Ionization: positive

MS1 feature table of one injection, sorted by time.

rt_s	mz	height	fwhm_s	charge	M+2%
296	366.213	2.2e1	3	-	-
296	319.054	1.5e1	3	-	-
297	225.082	6.0e1	3	-	-
297	712.249	4.4e1	3	-	-
297	428.127	3.5e1	4	-	-
297	111.987	1.7e1	7	-	-
297	514.161	2.6e1	4	-	-
297	597.196	2.0e1	4	-	-
297	219.112	1.7e1	3	-	-
298	581.160	5.1e1	3	-	-
298	369.088	2.3e1	5	-	-
298	110.020	1.5e1	8	-	-
298	331.166	4.0e1	3	-	-
298	495.138	3.4e1	5	-	-
299	182.194	6.5e1	3	-	-
299	355.126	4.2e1	6	-	-
299	624.285	3.0e1	6	-	-
299	673.205	1.8e1	6	-	-
300	700.201	5.0e1	4	-	-
300	607.179	2.2e1	7	-	-
300	803.209	1.7e1	5	-	-
301	772.235	6.4e1	3	-	-
301	547.143	1.8e1	4	-	-
301	510.238	7.5e1	3	-	-
301	189.096	5.6e1	3	-	-
302	371.216	6.2e1	2	-	-
302	569.322	5.4e1	3	2	-
302	565.168	3.2e1	6	-	-
302	1331.330	2.7e1	3	-	-
302	331.091	3.4e1	5	-	-
303	493.142	4.4e1	4	-	-
303	111.989	2.4e1	12	-	-
303	112.016	2.0e1	4	-	-
304	341.144	2.3e1	3	-	-
304	596.292	3.7e1	2	-	-
305	169.983	2.0e1	9	-	-
306	401.165	2.8e1	4	-	-
306	478.120	4.1e1	2	-	-
306	289.094	3.5e1	3	-	-
306	163.063	3.4e1	4	-	-
306	127.042	3.2e1	2	-	-
306	145.052	3.2e1	3	-	-
306	110.021	1.6e1	10	-	-
307	552.267	4.3e1	5	-	-
307	369.081	1.6e1	5	-	-
307	838.409	3.0e1	3	3	-
307	115.969	2.1e1	3	-	-
307	756.200	1.8e1	5	-	-
307	796.146	1.6e1	2	-	-
308	570.196	2.3e1	2	-	-
308	133.105	2.4e1	3	-	-
308	112.019	1.5e1	6	-	-
309	128.955	5.2e1	20	-	-
309	130.969	5.0e1	6	-	-
309	158.010	2.3e1	8	-	-
310	771.718	1.9e1	5	-	-
311	588.331	5.8e1	2	-	-
311	141.965	4.6e1	22	-	-
311	594.272	3.4e1	9	-	-
311	640.201	4.8e1	3	-	-
311	655.188	3.4e1	6	-	-
312	503.202	4.3e1	3	-	-
313	449.113	2.5e1	4	-	-
313	112.016	2.7e1	4	-	-
313	786.214	1.7e1	6	-	-
314	209.161	4.0e1	3	-	-
314	186.966	3.9e1	6	-	-
314	169.981	1.6e1	6	-	-
314	331.089	6.7e1	4	-	-
314	463.125	4.6e1	5	-	-
314	401.169	4.0e1	4	-	-
314	796.321	3.6e1	3	-	-
314	105.037	2.9e1	3	-	-
315	123.046	3.0e1	3	-	-
316	128.954	4.7e1	2	-	-
316	875.194	1.8e1	5	-	-
316	171.994	1.6e1	11	-	-
316	522.255	4.4e1	6	-	-
316	534.268	2.0e1	3	-	-
317	1351.364	2.7e1	3	-	-
317	1009.244	3.4e1	2	-	-
317	590.092	2.5e1	5	-	-
317	899.166	2.3e1	3	-	-
318	592.061	6.3e1	4	-	-
318	1532.325	4.1e1	4	1	-
318	1970.519	3.2e1	2	-	-
318	330.083	2.3e1	4	-	-
318	509.140	2.3e1	3	-	-
318	1531.340	6.8e1	3	-	-
318	757.210	4.5e1	4	1	-
318	1033.279	2.0e1	2	-	-
319	469.049	2.3e1	8	-	-
319	756.368	1.7e1	2	-	-
319	708.088	1.5e1	3	-	-
320	999.263	3.9e1	5	-	-
320	508.118	3.1e1	5	-	-
320	301.079	2.2e1	3	-	-
320	110.019	1.5e1	9	-	-
320	352.111	1.5e1	3	-	-
321	191.149	2.2e1	4	-	-
321	772.240	1.8e1	4	-	-
321	948.128	1.5e1	3	3	-
321	195.142	6.4e1	3	-	-
321	801.232	2.2e1	4	-	-
323	141.965	3.6e1	13	-	-
323	772.233	1.5e1	4	-	-
324	835.281	6.8e1	3	1	-
324	815.212	2.4e1	3	-	-
324	520.238	2.0e1	6	-	-
325	449.113	4.1e1	3	-	-
327	741.212	4.3e1	6	-	-
327	149.028	1.7e1	3	-	-
328	112.016	2.4e1	6	-	-
328	110.020	2.3e1	6	-	-
328	491.125	6.4e1	4	-	-
329	392.259	3.5e1	2	-	-
330	158.012	2.0e1	4	-	-
330	175.152	3.9e1	4	-	-
330	834.249	2.6e1	3	-	-
330	625.185	1.5e1	5	-	-
331	963.286	3.7e1	4	-	-
331	829.205	3.5e1	4	-	-
331	771.221	6.7e1	6	-	-
331	1181.338	1.7e1	3	-	-
331	776.206	1.6e1	3	-	-
332	718.222	2.4e1	5	-	-
332	514.154	6.4e1	3	-	-
332	761.225	4.4e1	3	-	-
332	714.205	3.8e1	3	-	-
332	492.126	2.6e1	3	-	-
332	177.061	2.4e1	5	-	-
333	671.198	4.1e1	5	1	-
333	491.132	3.9e1	4	-	-
334	715.200	4.6e1	4	-	-
334	837.285	2.5e1	2	-	-
334	592.207	6.2e1	3	-	-
334	111.990	2.3e1	6	-	-
334	497.147	1.9e1	4	-	-
336	115.971	1.9e1	8	-	-
337	128.955	6.2e1	36	-	-
337	154.994	1.7e1	6	-	-
337	111.021	5.6e1	49	-	-
338	757.213	2.0e1	4	-	-
339	186.960	4.5e1	6	-	-
339	169.982	1.9e1	5	-	-
339	172.001	1.8e1	9	-	-
339	563.292	4.8e1	3	-	-
339	721.242	2.6e1	4	-	-
339	249.118	1.7e1	5	-	-
340	437.161	3.0e1	3	-	-
340	158.005	2.8e1	9	-	-
341	815.213	1.5e1	3	-	-
343	515.257	3.3e1	2	-	-
343	115.966	1.6e1	9	-	-
343	774.278	2.1e1	3	-	-
343	323.086	1.9e1	3	-	-
345	772.220	6.9e1	3	-	-
346	285.175	1.8e1	6	-	-
346	158.008	2.1e1	14	-	-
346	115.971	1.9e1	13	-	-
346	112.959	1.6e1	4	-	-
347	331.087	6.0e1	4	-	-
348	111.986	2.4e1	16	-	-
348	271.194	4.6e1	2	-	-
348	497.204	3.7e1	4	-	-
348	613.315	3.3e1	3	-	-
348	666.225	3.2e1	2	-	-
350	719.224	4.7e1	4	1	-
350	755.261	2.6e1	3	-	-
350	760.237	2.2e1	4	-	-
351	759.218	3.7e1	3	-	-
351	227.029	3.2e1	3	-	-
352	1429.427	3.6e1	5	-	-
353	1055.366	1.7e1	3	-	-
353	110.023	1.6e1	6	-	-
354	1048.395	5.2e1	4	-	-
354	121.032	3.8e1	5	-	-
355	154.991	1.7e1	6	-	-
355	831.235	3.1e1	4	-	-
356	689.226	4.7e1	4	-	-
356	358.146	4.3e1	2	-	-
357	493.134	1.7e1	3	-	-
357	367.106	5.9e1	3	-	-
357	659.216	2.5e1	3	-	-
357	169.983	2.5e1	6	-	-
357	828.310	1.9e1	5	-	-
358	589.198	3.9e1	3	-	-
358	182.979	1.9e1	10	-	-
359	687.200	4.1e1	2	-	-
362	169.986	1.6e1	3	-	-
363	631.172	7.2e1	3	-	-
364	353.091	4.9e1	6	-	-
364	641.193	1.6e1	3	-	-
365	719.222	2.0e1	6	-	-
366	761.213	3.6e1	4	1	-
366	331.090	4.0e1	6	-	-
367	589.198	5.0e1	4	-	-
367	393.085	3.4e1	3	-	-
367	672.208	2.7e1	3	-	-
368	509.152	1.9e1	3	-	-
